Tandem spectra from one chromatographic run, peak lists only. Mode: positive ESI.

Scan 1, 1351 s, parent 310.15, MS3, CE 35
m/z: 213.125,126.056,195.149,115.998
I: 100,15,12,4

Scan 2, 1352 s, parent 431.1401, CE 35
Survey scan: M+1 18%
m/z: 136.965,413.329,316.278,333.001
I: 100,6,6,4

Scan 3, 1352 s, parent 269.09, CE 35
m/z: 137.007,251.162
I: 100,22

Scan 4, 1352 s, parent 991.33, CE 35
m/z: 595.111,795.036,649.104
I: 100,74,71

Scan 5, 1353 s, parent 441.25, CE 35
m/z: 310.187,423.028,424.207,400.350,405.861,260.897,394.884
I: 100,10,5,5,4,4,4

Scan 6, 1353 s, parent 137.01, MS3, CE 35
m/z: 68.192
I: 100

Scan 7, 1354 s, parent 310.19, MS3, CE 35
m/z: 213.071,194.933,125.777,116.044
I: 100,45,32,6

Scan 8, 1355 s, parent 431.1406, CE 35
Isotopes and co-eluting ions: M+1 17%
m/z: 136.997,395.036,422.197,412.878,333.078
I: 100,8,7,6,5

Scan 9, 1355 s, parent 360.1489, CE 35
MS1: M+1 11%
m/z: 325.011,342.620,202.289
I: 100,9,8

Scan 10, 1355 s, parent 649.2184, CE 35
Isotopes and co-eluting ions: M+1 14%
m/z: 631.560,526.984,486.748,591.414,604.256
I: 100,77,47,44,17

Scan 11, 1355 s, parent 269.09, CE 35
m/z: 137.008,251.062
I: 100,23

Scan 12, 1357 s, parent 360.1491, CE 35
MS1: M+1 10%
m/z: 325.034,324.317,342.385,343.039
I: 100,13,12,8

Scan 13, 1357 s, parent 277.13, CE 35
m/z: 259.034,231.145,156.106,109.975,215.206,235.222,191.988,210.119
I: 100,93,13,11,10,6,5,4

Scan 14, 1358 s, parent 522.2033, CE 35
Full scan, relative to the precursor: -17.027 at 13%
m/z: 486.557,324.918,487.194,505.080,504.217,432.224,385.087,484.726,288.729,342.400
I: 100,48,40,34,21,10,6,5,5,4

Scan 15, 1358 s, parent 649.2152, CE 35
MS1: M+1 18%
m/z: 617.034,600.391,591.129,571.574,620.976,559.206,631.159,456.881,398.955,244.775,612.831
I: 100,80,39,36,36,32,18,17,12,11,8

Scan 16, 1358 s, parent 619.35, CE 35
m/z: 310.123,456.953,538.669,557.010,213.074,513.155
I: 100,13,12,9,6,4

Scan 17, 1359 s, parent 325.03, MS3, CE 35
m/z: 162.886,270.929,288.796,144.862,306.877,252.916
I: 100,71,61,22,13,9

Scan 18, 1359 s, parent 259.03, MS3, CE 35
m/z: 231.059,215.086,192.024
I: 100,28,9

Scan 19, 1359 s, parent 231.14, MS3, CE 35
m/z: 214.152,213.088,160.124,172.019
I: 100,88,38,4

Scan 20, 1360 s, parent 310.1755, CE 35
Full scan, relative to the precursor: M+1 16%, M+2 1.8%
m/z: 214.127,213.077,196.118,195.065,125.860,116.023,167.129
I: 100,50,33,28,14,5,5

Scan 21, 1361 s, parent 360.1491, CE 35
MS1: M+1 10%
m/z: 324.997,342.814,324.382,342.136,288.949
I: 100,13,11,10,5

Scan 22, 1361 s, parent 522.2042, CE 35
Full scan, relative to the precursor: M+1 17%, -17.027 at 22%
m/z: 486.933,324.979,504.740,486.305,443.046,508.535,503.834,423.849,289.274,333.981,343.028,446.929,496.433
I: 100,62,46,34,27,14,13,10,8,7,6,5,5

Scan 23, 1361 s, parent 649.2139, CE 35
m/z: 632.341,515.218,613.146,629.133,405.211,367.113,551.335,529.396
I: 100,75,70,67,44,34,33,17

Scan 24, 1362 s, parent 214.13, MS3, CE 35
m/z: 116.091,116.966,70.886,143.936,70.175
I: 100,87,72,58,8

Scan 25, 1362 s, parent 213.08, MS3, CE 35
m/z: 116.022,69.851
I: 100,21

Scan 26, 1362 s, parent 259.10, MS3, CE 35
m/z: 231.167,215.124,191.963
I: 100,47,13

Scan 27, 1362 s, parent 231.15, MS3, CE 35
m/z: 213.087,214.093,160.060,148.851,197.300
I: 100,87,42,7,7

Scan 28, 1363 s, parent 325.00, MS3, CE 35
m/z: 162.897,270.928,288.900,205.073,144.756,252.905,108.999
I: 100,53,41,14,9,6,5

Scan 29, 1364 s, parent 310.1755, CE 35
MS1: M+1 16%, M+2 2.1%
m/z: 214.129,213.098,195.981,194.956,125.914,126.922,293.295,116.044,97.935
I: 100,77,56,46,19,8,6,4,4

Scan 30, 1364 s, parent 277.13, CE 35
m/z: 259.081,231.078,109.968,156.123,235.232,192.002,215.143,210.093
I: 100,72,16,11,8,6,5,5

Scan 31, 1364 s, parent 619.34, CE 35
m/z: 310.259,213.045,570.082,276.215,600.635,520.641,465.383,617.745,602.104,312.984
I: 100,12,9,8,7,6,6,6,5,4

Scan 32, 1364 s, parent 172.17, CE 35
m/z: 130.965,153.962,112.874,151.113,125.968,155.081,144.034,142.116,127.028,151.918
I: 100,44,29,22,22,16,16,10,8,6

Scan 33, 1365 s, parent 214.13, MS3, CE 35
m/z: 117.062,116.035,70.985,70.019
I: 100,89,29,18

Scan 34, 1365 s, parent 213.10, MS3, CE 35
m/z: 115.972,69.946
I: 100,21

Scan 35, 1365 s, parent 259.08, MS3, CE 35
m/z: 231.186,215.164,192.075
I: 100,51,19

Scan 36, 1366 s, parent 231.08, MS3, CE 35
m/z: 213.102,214.105,160.110,172.092
I: 100,93,50,7

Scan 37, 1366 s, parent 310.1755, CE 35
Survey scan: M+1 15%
m/z: 213.079,194.970,125.941,116.007
I: 100,49,19,6

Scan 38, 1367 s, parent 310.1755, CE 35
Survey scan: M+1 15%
m/z: 214.117,213.107,195.991,194.998,125.878,116.003,126.963
I: 100,85,46,45,21,9,7

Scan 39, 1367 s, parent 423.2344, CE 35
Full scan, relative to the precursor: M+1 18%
m/z: 310.220,410.820,405.714,396.775,261.142
I: 100,13,6,5,4

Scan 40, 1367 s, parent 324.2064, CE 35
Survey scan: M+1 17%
m/z: 268.200
I: 100

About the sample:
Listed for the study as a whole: food metagenome, blank sample
Acquired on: LTQ-FT (Thermo Fisher Scientific)
Run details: organism: food metagenome; food: Pork sausage Vienna
Title: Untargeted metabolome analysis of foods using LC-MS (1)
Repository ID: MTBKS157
